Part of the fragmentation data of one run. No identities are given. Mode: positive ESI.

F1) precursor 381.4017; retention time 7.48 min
MAJOR at m/z 303.343, 154.092, 181.170, 161.176, 203.234, 175.195, 179.185, 109.126, 203.112, 212.126, 287.308, 247.942, 45.945, 122.142, 189.996, 335.741, 117.103, 133.134, 149.078, 153.168, 314.260, 210.959, 269.076, 135.153, 149.171, 207.221, 322.224, 123.079.

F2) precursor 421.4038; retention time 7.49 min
MAJOR at m/z 419.392, 113.030, 154.089, 283.185, 403.391, 105.102, 119.118, 167.197, 187.049, 137.132, 155.054, 340.403, 325.129, 177.094, 254.253, 216.201, 419.321, 314.948, 363.397, 182.125, 343.181, 135.086, 149.109, 191.226, 251.165, 252.074, 251.216, 121.130.

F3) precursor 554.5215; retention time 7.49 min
MAJOR at m/z 554.519, 372.348, 340.352, 514.863, 211.130, 311.331, 188.080, 515.057, 552.517, 167.112, 315.266, 552.971, 297.253, 219.205, 157.141, 161.166, 331.255, 448.412, 313.322, 104.143, 353.277, 402.324, 551.531, 499.394, 311.356, 322.800, 491.451, 113.084.

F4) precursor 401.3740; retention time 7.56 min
MAJOR at m/z 399.408, 141.125, 125.096, 134.144, 109.146, 175.010, 258.764, 287.316, 163.158, 279.283, 123.149, 346.408, 252.103, 288.204, 311.373, 97.123, 173.049, 120.120, 359.287, 143.069, 185.124, 114.124, 149.170, 284.184, 189.162, 353.296, 179.918, 381.294.

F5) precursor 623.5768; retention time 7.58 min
MAJOR at m/z 623.570, 605.393, 621.562, 340.679, 107.999, 358.975, 621.507, 207.026, 535.908, 199.225, 478.002, 175.171, 249.169, 320.323, 388.373, 333.356, 293.227, 346.319, 587.542, 343.299, 280.251, 495.373, 563.283, 159.000, 171.145, 275.223, 251.190, 311.328.

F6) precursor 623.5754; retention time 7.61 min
MAJOR at m/z 343.296, 545.370, 605.396, 341.265, 605.561, 369.318, 573.363, 621.595, 530.370, 621.403, 141.116, 259.242, 606.400, 119.114, 261.174, 350.991, 376.433, 607.583, 247.219, 294.951, 312.245, 499.381, 523.366, 436.771, 564.413, 591.408, 189.173, 315.242.

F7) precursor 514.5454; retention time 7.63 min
MAJOR at m/z 342.356, 514.542, 398.428, 162.150, 239.213, 271.179, 404.402, 185.132, 214.233, 267.166, 375.278, 505.220, 223.145, 121.130, 343.354, 349.293, 106.979, 115.104, 182.133, 199.202, 259.719, 454.358, 222.997, 230.205, 344.377, 399.446, 467.232, 512.436.

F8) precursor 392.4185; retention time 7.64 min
MAJOR at m/z 276.266, 262.247, 178.165, 303.266, 332.354, 263.251, 167.076, 199.205, 333.145, 185.181, 150.066, 151.133, 251.235, 333.364, 353.269, 149.068, 173.033, 197.151, 291.271, 176.152, 291.243, 332.306, 389.362, 176.123, 209.174, 241.110, 135.035, 267.239.

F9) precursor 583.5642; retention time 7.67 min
MAJOR at m/z 581.448, 530.608, 554.174, 177.171, 302.292, 233.242, 274.249, 291.740, 379.353, 195.152, 303.292, 523.539, 524.500, 121.145, 237.229, 383.369, 494.934, 199.198, 224.175, 558.480, 225.230, 301.264, 337.274, 374.407, 388.362, 309.294, 370.332, 518.922.

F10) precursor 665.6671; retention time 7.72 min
MAJOR at m/z 386.368, 387.375.
MINOR at m/z 388.381, 663.601, 341.279, 139.106, 294.906, 373.014, 135.144, 302.295, 375.344, 399.765, 305.262, 132.130, 161.123, 271.146, 388.349, 302.225, 322.689, 364.867, 509.134, 662.531, 663.551, 275.206, 299.346, 301.236, 303.126, 391.341.

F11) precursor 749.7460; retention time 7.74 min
MAJOR at m/z 386.371, 387.373.
MINOR at m/z 383.262, 389.403, 388.344, 361.362, 586.905, 379.330, 137.136, 628.524, 539.915, 388.379, 439.363, 642.443, 715.521, 153.065, 262.272, 403.386, 625.449, 188.167, 380.333, 377.340, 450.425, 511.427, 375.396, 375.174, 524.961, 303.233.

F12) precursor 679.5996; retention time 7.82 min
MAJOR at m/z 679.603, 374.402.
MINOR at m/z 655.602, 307.326, 429.687, 362.218, 516.490, 554.939, 289.012, 317.311, 319.198, 195.141, 207.123, 617.579, 250.235, 306.249, 580.413, 293.237, 309.247, 375.132, 227.011, 415.388, 469.359, 521.282, 603.576, 654.583, 179.190, 207.894.

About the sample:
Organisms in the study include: Acropora, Porites
Mass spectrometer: maXis
Study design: Coral holobionts on remote reef islands were sampled along transects across the interface with competing algae or other corals. Samples A to E run from coral, through the interaction zone, into the competitor. The study tests how self versus non-self interactions change the coral metabolome.
Preparation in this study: Tissue discs extracted in 70% methanol/30% water; Bruker maXis qTOF, water-acetonitrile gradient with 0.1% formic acid, 0.5 ml/min, positive mode data-dependent MS/MS.
Transect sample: D
Setting: Malden island
Method: maXis qTOF positive mode
Material: coral or algae tissue disc
Extract: 70% methanol
Data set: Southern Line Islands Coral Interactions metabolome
